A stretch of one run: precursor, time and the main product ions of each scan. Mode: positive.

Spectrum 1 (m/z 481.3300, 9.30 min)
strong (>30%): 165.0918 321.2764
medium (5-30%): 481.3287 317.2478 166.0951 205.1240 179.1058
weak (<5%): 149.0942 137.1339 194.1252 149.1354 161.1361 322.2842 109.1048 318.2491 321.2247 177.0935 337.2139

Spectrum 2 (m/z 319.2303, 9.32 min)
strong (>30%): 165.0927
medium (5-30%): 137.0980 166.0948 109.1005
weak (<5%): 191.1064 122.0705 149.0921 167.0971 205.1246 137.0570 127.8916

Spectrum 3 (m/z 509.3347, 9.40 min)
strong (>30%): 245.0495 165.0919 205.1248 285.0799
medium (5-30%): 246.0529 166.0972 206.1264 191.1108 137.0983 287.0840 286.0830
weak (<5%): 257.0504 231.0352 136.0868 167.1026 164.0803 509.3422 317.1977 155.0173 247.0515 151.0739 177.0852

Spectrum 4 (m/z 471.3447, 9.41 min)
strong (>30%): 471.3424
medium (5-30%): 321.2795 213.0898 322.2799 121.1030
weak (<5%): 469.3259 219.1733 453.3042 238.1801 185.1063 223.0970 84.0790

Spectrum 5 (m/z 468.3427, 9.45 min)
strong (>30%): 151.0770
medium (5-30%): 321.2809 191.1086 243.0555 177.0927 203.1076 213.0959 221.1156 217.1258 205.1229 389.0864 192.1123 225.0427 152.0813 375.1119 165.0941 189.0898 431.3459 413.3448 432.3561
weak (<5%): 319.1935 371.0830

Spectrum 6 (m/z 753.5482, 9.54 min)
strong (>30%): 592.4368 593.4365
medium (5-30%): 610.4492 611.4458 165.0908 594.4517 717.5283 328.1532 425.3390
weak (<5%): 608.4333 626.4368 612.4569 595.4429 177.0300 166.0996 592.3399 426.3499 590.4420 231.1339 611.3990 733.5181 226.0797

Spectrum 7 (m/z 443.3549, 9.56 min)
strong (>30%): 165.0928
medium (5-30%): 179.0704 166.0961 137.0982 205.1271
weak (<5%): 149.0973 203.1098 105.0697 150.1322 191.1078 145.1053 121.1055 177.0925 119.0825

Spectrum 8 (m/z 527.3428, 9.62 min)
strong (>30%): 165.0926
medium (5-30%): 428.3644 164.0842 205.1197 166.0969 329.1963 429.3641 151.0787 137.0961 163.1162 231.1400 149.0974 256.2591 184.0693 427.3564 525.3394
weak (<5%): 311.1954 282.3191 461.2581 248.1667 182.0692 409.2573

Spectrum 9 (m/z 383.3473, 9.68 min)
strong (>30%): 383.3422
medium (5-30%): 173.1098 160.1038 381.3241
weak (<5%): 215.1531 173.1392 187.1234 343.2163 174.1223 98.9635 243.1903 285.1816 322.3032 131.9782 381.3659 266.2531 247.9323 135.1162 174.0661 337.3245 151.0706

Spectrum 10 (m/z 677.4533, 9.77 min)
strong (>30%): 677.4462
weak (<5%): 184.0747 619.4568 619.4191 181.0564 675.3524 471.3544 183.1037 112.1214

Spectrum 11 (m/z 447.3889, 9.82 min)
strong (>30%): 165.0931 151.0771
medium (5-30%): 191.1079 149.0996 166.0957 177.0932 205.1238 135.0797 189.1299 150.1024 189.0934 137.0995 145.0308
weak (<5%): 203.1100 175.1120 164.0828 192.1160 136.0852 151.0472 221.1179 137.1338 217.1282

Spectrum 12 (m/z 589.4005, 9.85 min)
strong (>30%): 589.3937
medium (5-30%): 140.0711 531.3888 558.0152 277.2123 317.1819 303.1826 357.2403 131.0846 347.2620 586.0433 301.1522 229.2185 559.0414 314.0941 339.2198 292.1658 231.1697 249.1869 466.1309 587.4112

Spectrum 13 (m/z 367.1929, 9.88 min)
strong (>30%): 174.9924 189.0063 116.9728
medium (5-30%): 176.9863 191.0025 177.0047 131.0026 143.0019 173.0111 148.9643 185.0117 170.9967 203.0214 181.0530 157.0170 201.0246 156.9847 299.1330 118.9663 149.0119 179.0029 319.1578

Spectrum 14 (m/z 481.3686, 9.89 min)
strong (>30%): 481.3666 225.0914
medium (5-30%): 479.3408 451.3522 397.3058 226.0927 452.3579 297.1831 319.2603 398.3052 315.2267 109.0954 235.0929 191.1019 165.0919
weak (<5%): 479.2745 383.3329 463.3578 321.2764 139.0800 107.0856 133.1057

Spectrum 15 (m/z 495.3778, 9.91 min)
strong (>30%): 303.1848
medium (5-30%): 285.1758 304.1935 305.1863 267.1658 303.0727 235.1343 441.2161 363.1770 321.1994 463.2885
weak (<5%): 158.1108 165.0845 203.0941 212.1529 421.2940

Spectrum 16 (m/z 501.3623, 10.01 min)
strong (>30%): 499.3750
medium (5-30%): 177.0579 105.0702 498.3545

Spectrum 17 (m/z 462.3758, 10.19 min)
strong (>30%): 205.1234 165.0933
medium (5-30%): 206.1274 203.1081 166.0992 178.0980
weak (<5%): 444.3583 149.0964 190.0965 137.0982 191.1071 177.0923 177.1254 445.3693 179.1005 95.0857 164.0835 151.0774 187.1150 299.0670 83.0847 426.3443

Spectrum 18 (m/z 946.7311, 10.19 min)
strong (>30%): 485.3593 484.3498 486.3615
medium (5-30%): 483.3429 487.3705
weak (<5%): 321.2761 485.2617 481.3660 322.2796

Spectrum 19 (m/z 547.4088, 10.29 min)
strong (>30%): 311.1906 329.2006
medium (5-30%): 293.1782 312.1939 330.2045
weak (<5%): 294.1847 313.1912 334.2097 331.2130

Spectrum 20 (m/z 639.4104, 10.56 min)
strong (>30%): 639.4047
medium (5-30%): 547.3398 621.3826 311.1640 622.3932
weak (<5%): 548.3338 485.3035 261.1443 81.0733 327.1628 510.2475 177.0853 297.1553 340.2100 565.3259 375.1776 566.3295 299.1723 213.1175 223.1105 247.1439 622.3476

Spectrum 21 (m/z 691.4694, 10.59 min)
strong (>30%): 691.4592
medium (5-30%): 184.0741
weak (<5%): 633.4555 185.0780 303.2008 689.4745 132.0033 197.0738 205.0885 349.2609 434.2289

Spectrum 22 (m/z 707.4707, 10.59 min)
strong (>30%): 582.3766
medium (5-30%): 707.4624 583.3820 584.3922 581.3716 191.1040
weak (<5%): 205.1213 184.0753 199.1159 277.1827 365.2736 582.2657 337.2049 534.5115 142.0932 367.2596 203.1033 417.2949 149.1379

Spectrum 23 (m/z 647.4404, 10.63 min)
strong (>30%): 647.4359
medium (5-30%): 339.2233 343.1957 357.2323
weak (<5%): 589.4344 149.0936 329.1952 335.1101 227.0662 645.4312 629.4084

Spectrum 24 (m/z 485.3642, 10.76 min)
strong (>30%): 485.3583 321.2771
medium (5-30%): 322.2775 483.3446 323.2826
weak (<5%): 187.0754 186.0625 482.3055 465.3418 243.2362 211.0923

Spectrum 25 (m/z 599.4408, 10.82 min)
strong (>30%): 337.2057
medium (5-30%): 319.1965 338.2087 221.1542 355.2167
weak (<5%): 352.2401 157.1032 320.2005 303.1946 165.0925 360.2216 203.1436 171.1181 145.1037 233.1559 119.0855 173.1360 255.1768 149.0978 197.1358 135.1198 339.2096

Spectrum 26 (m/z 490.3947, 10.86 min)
strong (>30%): 490.3875
medium (5-30%): 206.0842 134.0607 224.0948 400.3616 158.0630
weak (<5%): 192.0483 428.3488 121.1059 146.0626 95.0871 207.0827 446.3678 157.1064 472.3787 159.1217 178.0868 337.2050 187.1429 197.0733 180.0532 147.1159

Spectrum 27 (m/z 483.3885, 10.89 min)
strong (>30%): 483.3820
medium (5-30%): 481.3655 399.3164
weak (<5%): 92.0644 321.2729 189.1654 227.1951 85.0334 335.2512 481.2477 174.9966 381.2834 256.2713

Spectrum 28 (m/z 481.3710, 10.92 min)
strong (>30%): 451.3572 452.3595
medium (5-30%): 149.0985 221.1165 321.2730 121.0584 463.3501 169.0009 313.2670

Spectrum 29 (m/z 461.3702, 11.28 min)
strong (>30%): 149.0977
medium (5-30%): 165.0924 150.1024
weak (<5%): 205.1260 166.0931

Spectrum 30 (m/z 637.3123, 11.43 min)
strong (>30%): 581.2417 337.0244 525.1802 393.0855 582.2465
medium (5-30%): 637.3076 147.1185 526.1860 469.1180 394.0896 239.0482 583.2489 338.0267
weak (<5%): 295.1116 227.0522 525.0944 189.1653

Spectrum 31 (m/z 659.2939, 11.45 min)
strong (>30%): 659.2886
medium (5-30%): 335.2559 103.0420 391.1561 342.1746 603.4545
weak (<5%): 345.1487 345.2172 305.1163 657.4423

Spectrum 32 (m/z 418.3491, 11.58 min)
strong (>30%): 177.0921 400.3338 137.0606 138.0691
medium (5-30%): 136.0531 401.3382 191.1078 178.0977 175.0765 150.0680 163.0764 402.3392 400.2847
weak (<5%): 161.0622 217.1226 192.1178 331.2128 189.0935 123.1142 151.0743 139.0701 95.0874

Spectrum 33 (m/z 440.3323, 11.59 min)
strong (>30%): 158.0356 305.2820
medium (5-30%): 159.0388 306.2872 199.0720 160.0522 205.0212 177.0905 422.3148 163.1551 191.0065 137.0599
weak (<5%): 165.0951 149.1339 176.0387 203.1812 113.0070 179.0094 121.1074 200.0010 147.1184 231.1339

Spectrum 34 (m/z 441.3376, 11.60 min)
strong (>30%): 158.0348 305.2821
medium (5-30%): 199.0761 159.0403 306.2879 160.0508 176.0437
weak (<5%): 109.1012 422.3117 200.0789 165.0909 303.2680 159.1216 241.1233 147.1181 214.0968 161.1355

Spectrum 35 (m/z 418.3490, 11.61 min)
strong (>30%): 177.0926 400.3336 137.0610 138.0682
medium (5-30%): 136.0531 401.3368 150.0684 163.0769 178.0958 191.1076 175.0766
weak (<5%): 192.1149 149.0608 217.1237 189.0920 161.0613 109.1025 108.0573 262.1936 123.1178 402.3428 151.0760

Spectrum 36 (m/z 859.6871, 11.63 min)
strong (>30%): 441.3327 440.3255
medium (5-30%): 442.3365 857.6613
weak (<5%): 856.6600 598.4265 443.3406

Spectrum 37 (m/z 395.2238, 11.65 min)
strong (>30%): 189.0074 174.9933 173.0145 177.0050 148.9650
medium (5-30%): 143.0004 185.0122 191.0041 181.0550 131.0011 199.0282 116.9794 158.9962 167.0360 145.0167 149.0090 170.9942 159.0132 195.0683 147.0130 153.0234 205.0181

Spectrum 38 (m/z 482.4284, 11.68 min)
strong (>30%): 482.4240
medium (5-30%): 479.3523 85.0272 297.2126 187.0409 111.1253 339.1489 232.0920 165.0913

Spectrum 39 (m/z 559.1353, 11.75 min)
strong (>30%): 559.1317
medium (5-30%): 357.0626 227.0437
weak (<5%): 301.0592 223.0626 225.0574 224.0590 255.1171 299.0595 287.0104 288.0149 225.0375 501.3884 202.0813

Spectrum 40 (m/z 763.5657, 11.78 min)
strong (>30%): 355.2625 184.0751 373.2749 309.2595 356.2649
medium (5-30%): 337.2522 374.2748 185.0782 357.2777 310.2599 391.2872 215.1785 338.2576 149.1362 760.5720
weak (<5%): 186.0821 228.1869 213.1714 241.1579 279.2187 299.0490 457.2175

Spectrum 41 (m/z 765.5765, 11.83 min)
strong (>30%): 355.2620 373.2761 357.2783 309.2587
medium (5-30%): 356.2662 358.2786 310.2580 337.2502 391.2769 374.2751 185.0784 184.0758 245.1579 339.2678 729.5458 201.1611 426.2511 259.1752 392.2784 215.1820 261.1844 359.2915

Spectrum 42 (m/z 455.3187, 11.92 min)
strong (>30%): 173.0228
medium (5-30%): 174.0262
weak (<5%): 256.2602 145.1047 175.0323 165.0918 149.0970 159.1182 305.2850

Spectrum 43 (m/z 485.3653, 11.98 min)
strong (>30%): 485.3588
medium (5-30%): 482.3651 203.0687 483.3676
weak (<5%): 147.1193 321.2619 204.0749 337.1714 202.0643 468.3318 265.1787 194.0202 339.2240

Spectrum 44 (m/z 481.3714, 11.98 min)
strong (>30%): 481.3666
medium (5-30%): 155.9886 479.3485
weak (<5%): 218.9438 85.0297 479.3088 300.9492 177.0947 294.9567 319.2687 153.9876 262.9647 202.1244 228.9005 160.9935 167.9688 168.9960 211.8944 137.0613 165.0938 316.9909 207.1367

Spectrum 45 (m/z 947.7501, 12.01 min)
strong (>30%): 485.3581 486.3653
medium (5-30%): 483.3412 484.3587
weak (<5%): 487.3656 481.3564 489.3590 327.2349 279.2350

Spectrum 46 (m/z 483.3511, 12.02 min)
strong (>30%): 481.3597
medium (5-30%): 111.0468 125.0624 339.2225 85.0304 318.9274 189.0288 209.8835 139.9706 480.3502 336.9196 209.0768

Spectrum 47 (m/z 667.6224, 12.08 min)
strong (>30%): 334.3102
medium (5-30%): 335.3134 622.0259
weak (<5%): 336.3120 665.4212 177.0559 665.4579 481.3664 131.0715 335.1286 665.5013 231.0230

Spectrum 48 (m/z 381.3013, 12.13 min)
strong (>30%): 189.0072 174.9909 203.0225 199.0284 185.0124 191.0022 181.0536 176.9884
medium (5-30%): 167.0395 170.9962 153.0219 131.0003 157.0177 171.0371 213.0460 187.0056 143.0019 155.0141 201.0232 217.0377 140.9929 169.0273

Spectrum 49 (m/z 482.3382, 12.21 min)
strong (>30%): 482.3375 227.1073 319.2642
medium (5-30%): 186.0694 320.2701 228.1053 165.0886 339.2297 479.3370 212.8929 123.0451 187.0726
weak (<5%): 223.0951 356.0186 271.0352 193.0875

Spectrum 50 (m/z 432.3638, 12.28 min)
strong (>30%): 151.0764 414.3490 191.1095
medium (5-30%): 150.0694 415.3526 152.0823
weak (<5%): 205.1214 177.0954 189.0925 164.0848 416.3587 123.0815 192.1086 122.0744 178.0989

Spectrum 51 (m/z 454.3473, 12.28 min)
strong (>30%): 454.3426
medium (5-30%): 305.2831 306.2874 172.0517
weak (<5%): 151.0738 258.9644

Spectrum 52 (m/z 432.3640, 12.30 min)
strong (>30%): 151.0773 414.3489
medium (5-30%): 191.1081 150.0688 152.0818 415.3523
weak (<5%): 192.1131 177.0918 164.0831 175.0768 123.0806 189.0911 205.1238

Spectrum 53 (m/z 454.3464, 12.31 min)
strong (>30%): 454.3443
medium (5-30%): 172.0509 305.2816 306.2813
weak (<5%): 151.0755 213.0777 190.0600 152.0812 174.0652 191.1088 436.3313 283.1676 283.2571 137.0901 231.0995

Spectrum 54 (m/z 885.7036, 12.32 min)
strong (>30%): 454.3416 455.3462
medium (5-30%): 885.6924 456.3496

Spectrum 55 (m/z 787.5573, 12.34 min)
strong (>30%): 787.5478 184.0749
medium (5-30%): 395.2571 185.0783 524.5031
weak (<5%): 357.2778 397.2664 415.2831 525.5042 125.0015 771.5455 396.2610

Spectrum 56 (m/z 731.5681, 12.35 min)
strong (>30%): 357.2781 184.0751
medium (5-30%): 358.2820 215.1767 261.1836 163.1508 339.2704 195.1377 289.1536 309.2610 288.1427 275.1975 185.0766 243.2083 357.2121 221.1614 247.1699 164.1538 223.1696 119.0860 355.2681
weak (<5%): 189.1625

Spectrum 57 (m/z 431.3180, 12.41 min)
strong (>30%): 151.0770 191.1072
medium (5-30%): 414.3526 431.3152 189.0927 150.0704 163.0759 152.0839 123.0805 149.1003 190.0974 164.0829 165.1069 415.3494 217.1251 109.1031 163.1040 203.1085 205.1155 411.7593 123.1178 175.0742

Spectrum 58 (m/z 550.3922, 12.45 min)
strong (>30%): 165.0931
medium (5-30%): 494.0031 166.0958 335.2255 219.2137 205.1170
weak (<5%): 378.2687 548.3871

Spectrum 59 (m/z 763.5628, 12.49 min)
strong (>30%): 184.0744 355.2638 337.2531 357.2786
medium (5-30%): 356.2679 309.2612 373.2736 185.0760 338.2593 358.2870 215.1803 319.2454 760.5707 107.0888 727.5223 374.2821 243.2118 310.2651
weak (<5%): 353.2495 371.2513 149.1343 728.5226

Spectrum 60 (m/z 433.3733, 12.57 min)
strong (>30%): 151.0770
medium (5-30%): 191.1079 152.0808 205.1219
weak (<5%): 177.0929 123.0810 150.0691

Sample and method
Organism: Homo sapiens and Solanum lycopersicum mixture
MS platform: maXis
Sample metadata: extract: 70/30 methanol/water, SPE Oasis HLB; serum percent: 25; material: mixture of human serum (NIST SRM 1950), human fecal extracts and tomato seedling extract
Data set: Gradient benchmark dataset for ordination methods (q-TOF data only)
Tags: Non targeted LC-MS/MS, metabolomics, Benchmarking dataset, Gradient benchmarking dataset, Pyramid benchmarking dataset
